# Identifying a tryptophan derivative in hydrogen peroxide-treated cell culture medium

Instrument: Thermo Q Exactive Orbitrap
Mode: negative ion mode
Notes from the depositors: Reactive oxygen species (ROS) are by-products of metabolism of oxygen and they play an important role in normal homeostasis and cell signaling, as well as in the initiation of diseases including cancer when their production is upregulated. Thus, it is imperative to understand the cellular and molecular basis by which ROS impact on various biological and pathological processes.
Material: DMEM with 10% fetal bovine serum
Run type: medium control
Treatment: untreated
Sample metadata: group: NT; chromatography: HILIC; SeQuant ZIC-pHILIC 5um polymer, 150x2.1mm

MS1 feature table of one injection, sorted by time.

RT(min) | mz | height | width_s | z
0.86 | 244.120 | 5.3e4 | 44 | -
0.86 | 107.060 | 4.7e4 | 102 | -
0.86 | 209.058 | 4.6e4 | 16 | -
0.86 | 178.098 | 4.5e4 | 90 | -
0.86 | 213.097 | 4.4e4 | 101 | -
0.86 | 232.120 | 4.3e4 | 28 | -
0.86 | 284.127 | 4.2e4 | 36 | -
0.86 | 118.004 | 4.2e4 | 63 | -
0.86 | 276.100 | 4.1e4 | 13 | -
0.86 | 236.094 | 4.1e4 | 27 | -
0.86 | 126.055 | 4.0e4 | 16 | -
0.86 | 201.097 | 4.0e4 | 34 | -
0.86 | 109.019 | 4.0e4 | 42 | -
0.86 | 132.083 | 3.9e4 | 128 | -
0.86 | 254.080 | 3.9e4 | 34 | -
0.86 | 144.019 | 3.8e4 | 61 | -
0.86 | 235.073 | 3.8e4 | 17 | -
0.86 | 260.115 | 3.7e4 | 20 | -
0.86 | 221.104 | 3.7e4 | 101 | -
0.86 | 147.068 | 3.7e4 | 20 | -
0.86 | 156.031 | 3.7e4 | 33 | -
0.86 | 190.098 | 3.4e4 | 16 | -
0.86 | 231.088 | 3.4e4 | 16 | -
0.86 | 280.132 | 3.4e4 | 36 | -
0.86 | 172.087 | 3.3e4 | 24 | -
0.86 | 189.041 | 3.2e4 | 131 | -
0.86 | 309.122 | 3.1e4 | 36 | -
0.86 | 194.068 | 3.0e4 | 8 | -
0.86 | 290.116 | 2.8e4 | 17 | -
0.86 | 158.059 | 2.8e4 | 11 | -
0.86 | 204.052 | 2.7e4 | 9 | -
0.86 | 162.049 | 2.6e4 | 28 | -
0.86 | 256.120 | 2.6e4 | 15 | -
0.86 | 175.081 | 2.5e4 | 19 | -
0.86 | 208.083 | 2.5e4 | 8 | -
0.86 | 92.013 | 2.4e4 | 11 | -
0.91 | 181.051 | 7.2e4 | 15 | -
0.91 | 294.111 | 4.1e4 | 30 | -
0.91 | 239.068 | 3.9e4 | 33 | -
0.91 | 280.095 | 3.6e4 | 56 | -
0.91 | 308.127 | 3.6e4 | 9 | -
0.99 | 111.044 | 2.5e4 | 13 | -
1.02 | 205.084 | 3.7e4 | 121 | -
1.02 | 336.899 | 3.5e4 | 34 | -
1.02 | 159.050 | 3.0e4 | 15 | -
1.02 | 125.899 | 2.7e4 | 26 | -
1.04 | 109.060 | 3.8e4 | 78 | -
1.06 | 107.055 | 1.5e5 | 41 | -
1.12 | 192.052 | 2.5e4 | 5 | -
1.17 | 95.060 | 9.4e4 | 93 | -
1.17 | 121.052 | 5.5e4 | 9 | -
1.17 | 83.038 | 4.4e4 | 65 | -
1.17 | 136.014 | 4.1e4 | 33 | -
1.17 | 83.011 | 4.1e4 | 19 | -
1.17 | 242.116 | 3.8e4 | 24 | -
1.19 | 239.105 | 2.2e5 | 41 | -
1.19 | 119.024 | 2.0e5 | 75 | -
1.19 | 255.100 | 1.9e5 | 26 | -
1.19 | 142.040 | 1.8e5 | 76 | -
1.19 | 155.035 | 1.7e5 | 76 | -
1.19 | 164.057 | 1.7e5 | 84 | -
1.19 | 189.089 | 1.7e5 | 144 | -
1.19 | 200.057 | 1.6e5 | 143 | -
1.19 | 242.104 | 1.6e5 | 16 | -
1.19 | 143.035 | 1.6e5 | 63 | -
1.19 | 146.046 | 1.6e5 | 28 | -
1.19 | 193.072 | 1.5e5 | 93 | -
1.19 | 241.084 | 1.4e5 | 35 | -
1.19 | 251.105 | 1.4e5 | 24 | -
1.19 | 231.100 | 1.3e5 | 26 | -
1.19 | 192.088 | 1.3e5 | 41 | -
1.19 | 191.057 | 1.3e5 | 81 | -
1.19 | 89.013 | 1.3e5 | 83 | -
1.19 | 257.115 | 1.2e5 | 33 | -
1.19 | 205.073 | 1.2e5 | 34 | -
1.19 | 149.082 | 1.2e5 | 76 | -
1.19 | 217.084 | 1.1e5 | 82 | -
1.19 | 199.062 | 1.1e5 | 28 | -
1.19 | 147.055 | 1.0e5 | 21 | -
1.19 | 180.077 | 1.0e5 | 145 | -
1.19 | 240.089 | 9.6e4 | 31 | -
1.19 | 197.057 | 9.5e4 | 74 | -
1.19 | 176.093 | 9.3e4 | 85 | -
1.19 | 232.084 | 8.9e4 | 75 | -
1.19 | 125.071 | 8.9e4 | 143 | -
1.19 | 179.093 | 8.7e4 | 162 | -
1.19 | 213.078 | 8.6e4 | 47 | -
1.19 | 93.045 | 8.4e4 | 81 | -
1.19 | 253.121 | 8.1e4 | 35 | -
1.19 | 226.073 | 8.0e4 | 53 | -
1.19 | 215.068 | 7.8e4 | 165 | -
1.19 | 168.077 | 7.8e4 | 166 | -
1.19 | 185.046 | 7.7e4 | 50 | -
1.19 | 226.109 | 7.6e4 | 76 | -
1.19 | 188.082 | 7.4e4 | 60 | -
1.19 | 222.078 | 7.3e4 | 30 | -
1.19 | 227.068 | 7.3e4 | 22 | -
1.19 | 149.071 | 7.2e4 | 51 | -
1.19 | 126.066 | 7.2e4 | 79 | -
1.19 | 217.073 | 7.0e4 | 26 | -
1.19 | 234.099 | 6.9e4 | 15 | -
1.19 | 249.089 | 6.9e4 | 17 | -
1.19 | 219.088 | 6.8e4 | 8 | -
1.19 | 181.072 | 6.7e4 | 171 | -
1.19 | 120.043 | 6.0e4 | 66 | -
1.19 | 258.111 | 5.4e4 | 41 | -
1.19 | 203.068 | 5.2e4 | 77 | -
1.19 | 227.094 | 5.1e4 | 13 | -
1.19 | 206.104 | 4.9e4 | 34 | -
1.19 | 195.088 | 4.8e4 | 54 | -
1.19 | 281.116 | 4.8e4 | 31 | -
1.19 | 273.111 | 4.7e4 | 41 | -
1.19 | 109.019 | 4.7e4 | 86 | -
1.19 | 271.131 | 4.7e4 | 27 | -
1.19 | 244.095 | 4.5e4 | 44 | -
1.19 | 129.045 | 4.5e4 | 99 | -
1.19 | 254.105 | 4.4e4 | 73 | -
1.19 | 149.035 | 4.4e4 | 26 | -
1.19 | 291.111 | 4.2e4 | 43 | -
1.19 | 265.121 | 4.1e4 | 93 | -
1.19 | 235.074 | 4.1e4 | 43 | -
1.19 | 256.120 | 4.1e4 | 13 | -
1.19 | 279.111 | 4.0e4 | 66 | -
1.19 | 150.078 | 4.0e4 | 7 | -
1.19 | 258.100 | 4.0e4 | 44 | -
1.19 | 242.079 | 4.0e4 | 19 | -
1.19 | 211.081 | 3.8e4 | 64 | -
1.19 | 247.095 | 3.7e4 | 64 | -
1.19 | 233.104 | 3.7e4 | 12 | -
1.19 | 224.069 | 3.5e4 | 48 | -
1.19 | 93.020 | 3.5e4 | 123 | -
1.19 | 236.094 | 3.5e4 | 41 | -
1.19 | 149.048 | 3.4e4 | 32 | -
1.19 | 219.100 | 3.4e4 | 73 | -
1.19 | 248.115 | 3.4e4 | 48 | -
1.19 | 283.131 | 3.2e4 | 62 | -
1.19 | 262.085 | 3.2e4 | 15 | -
1.19 | 292.132 | 3.2e4 | 26 | -
1.19 | 268.132 | 3.0e4 | 16 | -
1.19 | 198.041 | 2.9e4 | 17 | -
1.19 | 108.027 | 2.7e4 | 45 | -
1.19 | 77.013 | 2.4e4 | 12 | -
1.24 | 154.086 | 2.8e4 | 16 | -
1.24 | 204.052 | 2.8e4 | 13 | -
1.24 | 125.899 | 2.7e4 | 18 | -
1.26 | 243.100 | 2.5e5 | 141 | 1
1.26 | 137.071 | 9.3e4 | 77 | -
1.26 | 220.084 | 7.3e4 | 102 | -
1.26 | 238.109 | 3.6e4 | 81 | -
1.26 | 103.029 | 3.5e4 | 31 | -
1.26 | 87.019 | 3.3e4 | 85 | -
1.26 | 271.095 | 3.2e4 | 22 | -
1.26 | 166.081 | 2.9e4 | 90 | -
1.26 | 82.048 | 2.8e4 | 46 | -
1.26 | 222.063 | 2.8e4 | 87 | -
1.26 | 192.052 | 2.8e4 | 5 | -
1.26 | 155.045 | 2.5e4 | 8 | -
1.26 | 96.984 | 2.4e4 | 20 | -
1.28 | 146.035 | 2.4e5 | 143 | -
1.28 | 119.035 | 1.3e5 | 143 | -
1.28 | 170.046 | 1.3e5 | 76 | -
1.28 | 215.093 | 9.1e4 | 63 | -
1.28 | 207.088 | 8.9e4 | 162 | -
1.28 | 215.105 | 8.8e4 | 16 | -
1.28 | 106.100 | 6.9e4 | 19 | -
1.28 | 202.109 | 5.3e4 | 69 | -
1.28 | 145.059 | 5.3e4 | 15 | -
1.28 | 226.092 | 5.0e4 | 27 | -
1.28 | 185.065 | 3.7e4 | 130 | -
1.28 | 231.088 | 3.2e4 | 9 | -
1.28 | 145.019 | 2.8e4 | 48 | -
1.28 | 145.083 | 2.7e4 | 98 | -
1.28 | 182.093 | 2.6e4 | 24 | -
1.30 | 122.054 | 6.4e4 | 163 | -
1.30 | 96.044 | 6.2e4 | 105 | -
1.32 | 134.046 | 7.2e4 | 147 | -
1.32 | 161.035 | 2.4e4 | 11 | -
1.35 | 107.056 | 1.4e5 | 17 | -
1.35 | 105.935 | 5.0e4 | 78 | -
1.37 | 91.039 | 6.0e4 | 74 | -
1.37 | 183.052 | 3.9e4 | 136 | -
1.37 | 170.996 | 2.7e4 | 35 | -
1.43 | 141.923 | 4.2e4 | 143 | -
1.46 | 116.958 | 3.8e4 | 134 | -
1.46 | 271.131 | 2.8e4 | 15 | -
1.46 | 165.066 | 2.6e4 | 40 | -
1.46 | 208.083 | 2.4e4 | 24 | -
1.48 | 150.077 | 2.8e4 | 23 | -
1.48 | 85.998 | 2.7e4 | 12 | -
1.48 | 233.154 | 2.6e4 | 61 | -
1.51 | 192.052 | 2.4e4 | 8 | -
1.53 | 162.049 | 2.4e4 | 14 | -
1.55 | 104.024 | 2.0e5 | 79 | -
1.55 | 67.029 | 1.4e5 | 136 | -
1.55 | 143.035 | 1.1e5 | 17 | -
1.55 | 96.019 | 5.1e4 | 131 | -
1.55 | 83.038 | 4.0e4 | 17 | -
1.55 | 96.032 | 3.2e4 | 108 | -
1.55 | 77.013 | 3.2e4 | 27 | -
1.55 | 290.116 | 2.8e4 | 12 | -
